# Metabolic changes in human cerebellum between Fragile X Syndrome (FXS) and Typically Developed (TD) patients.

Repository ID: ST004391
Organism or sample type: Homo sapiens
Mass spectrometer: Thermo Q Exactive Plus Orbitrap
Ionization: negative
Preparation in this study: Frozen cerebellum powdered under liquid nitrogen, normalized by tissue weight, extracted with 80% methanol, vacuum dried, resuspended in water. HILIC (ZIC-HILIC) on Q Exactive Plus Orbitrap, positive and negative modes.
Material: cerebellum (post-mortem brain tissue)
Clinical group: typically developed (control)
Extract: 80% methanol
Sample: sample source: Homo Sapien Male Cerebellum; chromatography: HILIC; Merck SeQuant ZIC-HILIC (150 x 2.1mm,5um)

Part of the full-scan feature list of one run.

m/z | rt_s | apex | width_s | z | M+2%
116.923 | 893 | 2.5e4 | 9 | - | -
302.022 | 893 | 2.5e4 | 122 | - | -
131.035 | 894 | 1.9e5 | 4 | - | -
84.008 | 894 | 1.4e5 | 13 | - | -
150.066 | 894 | 1.3e5 | 9 | - | -
228.089 | 894 | 4.5e4 | 4 | - | -
126.030 | 894 | 3.4e4 | 15 | - | -
226.844 | 896 | 2.3e4 | 6 | - | -
146.024 | 897 | 2.2e5 | 7 | - | -
94.992 | 897 | 2.0e5 | 16 | - | -
141.030 | 897 | 2.4e4 | 7 | - | -
134.035 | 899 | 2.0e5 | 13 | - | -
91.029 | 899 | 2.0e5 | 13 | - | -
98.023 | 899 | 2.0e5 | 10 | - | -
92.024 | 899 | 2.0e5 | 12 | - | -
131.035 | 899 | 1.7e5 | 7 | - | -
175.062 | 899 | 1.6e5 | 12 | - | -
120.056 | 899 | 1.6e5 | 13 | - | -
121.051 | 899 | 1.6e5 | 12 | - | -
157.051 | 899 | 1.5e5 | 10 | - | -
107.024 | 899 | 1.4e5 | 15 | - | -
189.077 | 899 | 1.3e5 | 12 | - | -
108.019 | 899 | 1.3e5 | 10 | - | -
105.045 | 899 | 1.3e5 | 13 | - | -
130.040 | 899 | 1.2e5 | 16 | - | -
186.078 | 899 | 1.2e5 | 10 | - | -
118.040 | 899 | 1.1e5 | 13 | - | -
149.046 | 899 | 1.1e5 | 10 | - | -
110.035 | 899 | 1.0e5 | 13 | - | -
147.067 | 899 | 1.0e5 | 13 | - | -
177.077 | 899 | 9.9e4 | 12 | - | -
187.062 | 899 | 9.7e4 | 12 | - | -
152.046 | 899 | 8.4e4 | 10 | - | -
202.073 | 899 | 8.3e4 | 12 | - | -
166.061 | 899 | 7.7e4 | 12 | - | -
172.062 | 899 | 7.7e4 | 13 | - | -
93.008 | 899 | 7.6e4 | 13 | - | -
190.073 | 899 | 7.5e4 | 10 | - | -
164.046 | 899 | 7.3e4 | 12 | - | -
173.046 | 899 | 7.2e4 | 10 | - | -
144.056 | 899 | 6.6e4 | 10 | - | -
216.089 | 899 | 6.3e4 | 10 | - | -
214.073 | 899 | 6.0e4 | 6 | - | -
116.024 | 899 | 6.0e4 | 6 | - | -
198.078 | 899 | 5.8e4 | 12 | - | -
133.040 | 899 | 5.7e4 | 10 | - | -
184.062 | 899 | 5.7e4 | 10 | - | -
146.035 | 899 | 5.4e4 | 13 | - | -
135.055 | 899 | 5.2e4 | 12 | - | -
138.030 | 899 | 5.0e4 | 12 | - | -
146.071 | 899 | 5.0e4 | 13 | - | -
179.057 | 899 | 4.8e4 | 7 | - | -
161.082 | 899 | 4.8e4 | 10 | - | -
151.050 | 899 | 4.8e4 | 13 | - | -
160.062 | 899 | 4.7e4 | 9 | - | -
120.019 | 899 | 4.7e4 | 4 | - | -
191.057 | 899 | 4.7e4 | 12 | - | -
135.030 | 899 | 4.6e4 | 12 | - | -
134.071 | 899 | 4.5e4 | 10 | - | -
140.045 | 899 | 4.4e4 | 19 | - | -
199.062 | 899 | 4.2e4 | 6 | - | -
193.072 | 899 | 4.2e4 | 7 | - | -
151.062 | 899 | 4.0e4 | 10 | - | -
188.057 | 899 | 3.8e4 | 12 | - | -
205.073 | 899 | 3.8e4 | 10 | - | -
176.057 | 899 | 3.7e4 | 7 | - | -
225.089 | 899 | 3.7e4 | 3 | - | -
200.057 | 899 | 3.5e4 | 7 | - | -
164.082 | 899 | 3.4e4 | 9 | - | -
241.084 | 899 | 3.3e4 | 6 | - | -
165.077 | 899 | 3.2e4 | 16 | - | -
183.967 | 899 | 3.1e4 | 36 | - | -
183.067 | 899 | 2.9e4 | 10 | - | -
232.084 | 899 | 2.7e4 | 7 | - | -
174.078 | 899 | 2.7e4 | 7 | - | -
83.013 | 899 | 2.6e4 | 22 | - | -
243.100 | 899 | 2.6e4 | 4 | - | -
244.084 | 899 | 2.6e4 | 4 | - | -
124.039 | 899 | 2.4e4 | 38 | - | -
217.073 | 899 | 2.4e4 | 7 | - | -
94.992 | 901 | 2.0e5 | 4 | - | -
100.984 | 901 | 1.9e5 | 41 | - | -
150.066 | 901 | 8.7e4 | 4 | - | -
220.084 | 901 | 2.3e4 | 7 | - | -
183.138 | 901 | 2.3e4 | 26 | - | -
114.933 | 904 | 2.1e5 | 65 | - | -
116.923 | 906 | 2.6e4 | 10 | - | -
94.992 | 907 | 2.2e5 | 6 | - | -
95.984 | 907 | 3.7e4 | 219 | - | -
72.008 | 907 | 3.1e4 | 141 | - | -
164.954 | 910 | 2.3e4 | 38 | - | -
115.039 | 912 | 1.9e5 | 6 | - | -
84.008 | 912 | 1.5e5 | 10 | - | -
182.988 | 912 | 2.7e4 | 87 | - | -
116.932 | 913 | 3.2e4 | 23 | - | -
200.173 | 915 | 2.4e4 | 23 | - | -
146.024 | 916 | 2.2e5 | 29 | - | -
146.071 | 916 | 5.1e4 | 9 | - | -
135.030 | 916 | 4.4e4 | 16 | - | -
126.030 | 916 | 3.1e4 | 19 | - | -
